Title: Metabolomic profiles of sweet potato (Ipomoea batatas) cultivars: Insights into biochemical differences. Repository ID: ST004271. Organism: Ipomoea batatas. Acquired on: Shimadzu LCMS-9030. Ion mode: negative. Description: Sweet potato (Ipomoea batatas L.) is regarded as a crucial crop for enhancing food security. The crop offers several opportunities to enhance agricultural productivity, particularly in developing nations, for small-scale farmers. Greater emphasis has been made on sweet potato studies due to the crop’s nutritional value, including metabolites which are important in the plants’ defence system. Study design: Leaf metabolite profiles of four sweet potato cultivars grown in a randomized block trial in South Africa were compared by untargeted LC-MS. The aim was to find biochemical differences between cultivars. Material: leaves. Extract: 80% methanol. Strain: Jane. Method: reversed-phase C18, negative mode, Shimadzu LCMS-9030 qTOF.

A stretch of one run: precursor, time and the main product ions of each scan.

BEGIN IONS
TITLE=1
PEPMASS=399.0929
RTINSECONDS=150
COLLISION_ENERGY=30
135.046 999
END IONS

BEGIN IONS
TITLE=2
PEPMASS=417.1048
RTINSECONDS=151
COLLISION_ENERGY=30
152.009 999
END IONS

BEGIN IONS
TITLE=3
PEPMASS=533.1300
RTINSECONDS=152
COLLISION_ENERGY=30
191.056 999
END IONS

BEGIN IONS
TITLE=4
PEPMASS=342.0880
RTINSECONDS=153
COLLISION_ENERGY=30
134.046 999
END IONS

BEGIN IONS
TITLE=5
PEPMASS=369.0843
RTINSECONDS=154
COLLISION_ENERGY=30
207.051 999
END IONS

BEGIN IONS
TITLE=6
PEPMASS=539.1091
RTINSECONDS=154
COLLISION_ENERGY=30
241.003 999
END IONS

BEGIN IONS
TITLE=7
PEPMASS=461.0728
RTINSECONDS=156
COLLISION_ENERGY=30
243.477 999
END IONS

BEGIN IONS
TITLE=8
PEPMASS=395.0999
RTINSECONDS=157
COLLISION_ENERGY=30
233.063 999
END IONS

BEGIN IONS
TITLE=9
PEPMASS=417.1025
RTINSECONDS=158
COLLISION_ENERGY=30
152.011 999
END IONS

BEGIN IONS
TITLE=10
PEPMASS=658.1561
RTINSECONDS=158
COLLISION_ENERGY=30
191.056 999
192.998 891
END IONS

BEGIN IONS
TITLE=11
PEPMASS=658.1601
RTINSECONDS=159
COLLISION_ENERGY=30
191.059 999
385.058 709
END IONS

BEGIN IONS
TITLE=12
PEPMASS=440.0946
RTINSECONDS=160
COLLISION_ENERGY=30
348.395 999
END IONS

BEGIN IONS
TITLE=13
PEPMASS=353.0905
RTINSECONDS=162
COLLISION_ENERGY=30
135.044 411
191.056 999
END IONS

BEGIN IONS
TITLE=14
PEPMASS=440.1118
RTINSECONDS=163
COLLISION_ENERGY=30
173.047 999
END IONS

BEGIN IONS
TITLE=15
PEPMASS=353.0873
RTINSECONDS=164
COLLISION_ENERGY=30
191.056 999
END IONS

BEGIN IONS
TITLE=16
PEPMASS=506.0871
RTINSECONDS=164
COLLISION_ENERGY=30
294.070 999
END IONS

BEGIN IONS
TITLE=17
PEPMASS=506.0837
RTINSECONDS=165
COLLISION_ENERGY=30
294.072 999
END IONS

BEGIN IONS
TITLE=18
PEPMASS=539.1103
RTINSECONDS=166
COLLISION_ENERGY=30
241.002 999
241.541 398
END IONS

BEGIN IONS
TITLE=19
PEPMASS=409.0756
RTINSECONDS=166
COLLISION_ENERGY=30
201.018 999
END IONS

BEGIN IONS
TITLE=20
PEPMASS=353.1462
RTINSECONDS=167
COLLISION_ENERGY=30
191.056 999
END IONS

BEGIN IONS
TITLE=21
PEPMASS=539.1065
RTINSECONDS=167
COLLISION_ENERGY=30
241.003 999
539.108 829
END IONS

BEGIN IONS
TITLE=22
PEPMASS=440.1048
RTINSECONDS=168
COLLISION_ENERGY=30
260.408 999
END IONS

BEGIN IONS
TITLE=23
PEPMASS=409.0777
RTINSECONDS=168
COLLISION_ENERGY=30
134.036 152
157.026 271
179.035 258
201.016 999
END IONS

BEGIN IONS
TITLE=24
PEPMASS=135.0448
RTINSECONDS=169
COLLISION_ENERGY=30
134.036 999
END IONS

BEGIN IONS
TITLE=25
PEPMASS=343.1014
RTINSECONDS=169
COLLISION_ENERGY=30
135.047 786
181.049 999
END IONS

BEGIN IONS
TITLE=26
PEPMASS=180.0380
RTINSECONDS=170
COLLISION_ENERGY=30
135.040 999
136.048 580
END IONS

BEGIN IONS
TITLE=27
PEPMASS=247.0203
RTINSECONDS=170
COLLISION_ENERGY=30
134.038 185
135.045 999
END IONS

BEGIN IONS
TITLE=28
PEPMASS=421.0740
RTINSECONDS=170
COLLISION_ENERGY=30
179.033 434
375.069 999
END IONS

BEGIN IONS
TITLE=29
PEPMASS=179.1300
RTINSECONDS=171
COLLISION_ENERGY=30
107.050 155
108.021 46
109.030 37
117.034 85
133.029 28
134.037 999
135.045 982
135.121 40
END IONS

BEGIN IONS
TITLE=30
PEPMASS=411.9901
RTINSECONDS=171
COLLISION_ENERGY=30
323.003 480
324.009 999
END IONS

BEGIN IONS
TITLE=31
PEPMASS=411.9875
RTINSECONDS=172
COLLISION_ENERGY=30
190.979 117
321.996 100
323.001 431
324.009 999
366.997 118
367.999 164
411.986 310
END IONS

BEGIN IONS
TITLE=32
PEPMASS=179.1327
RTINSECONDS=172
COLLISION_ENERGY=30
106.042 53
107.049 115
108.021 58
109.029 34
117.034 62
133.029 24
134.037 906
135.045 999
135.118 24
END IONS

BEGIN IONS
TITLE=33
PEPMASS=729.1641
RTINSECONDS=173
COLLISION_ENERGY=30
375.069 999
END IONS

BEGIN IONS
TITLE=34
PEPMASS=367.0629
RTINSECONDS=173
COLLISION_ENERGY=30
279.084 999
323.073 590
367.061 222
END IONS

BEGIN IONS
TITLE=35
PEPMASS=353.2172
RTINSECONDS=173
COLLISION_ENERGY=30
127.040 33
135.045 55
173.045 59
179.035 22
191.056 999
191.148 24
END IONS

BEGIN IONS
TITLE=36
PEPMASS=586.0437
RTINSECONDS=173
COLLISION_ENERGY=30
267.961 208
291.965 323
393.979 586
424.008 999
END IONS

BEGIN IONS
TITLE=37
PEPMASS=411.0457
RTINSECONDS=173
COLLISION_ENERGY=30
179.037 596
191.055 999
201.018 541
375.068 438
END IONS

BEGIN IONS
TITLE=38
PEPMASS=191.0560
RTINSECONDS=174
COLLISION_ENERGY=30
108.022 563
191.055 999
END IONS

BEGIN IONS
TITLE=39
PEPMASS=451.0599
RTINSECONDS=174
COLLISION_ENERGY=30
191.056 999
241.241 52
END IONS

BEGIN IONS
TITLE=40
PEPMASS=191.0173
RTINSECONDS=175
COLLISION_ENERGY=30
108.023 638
109.028 732
127.040 999
END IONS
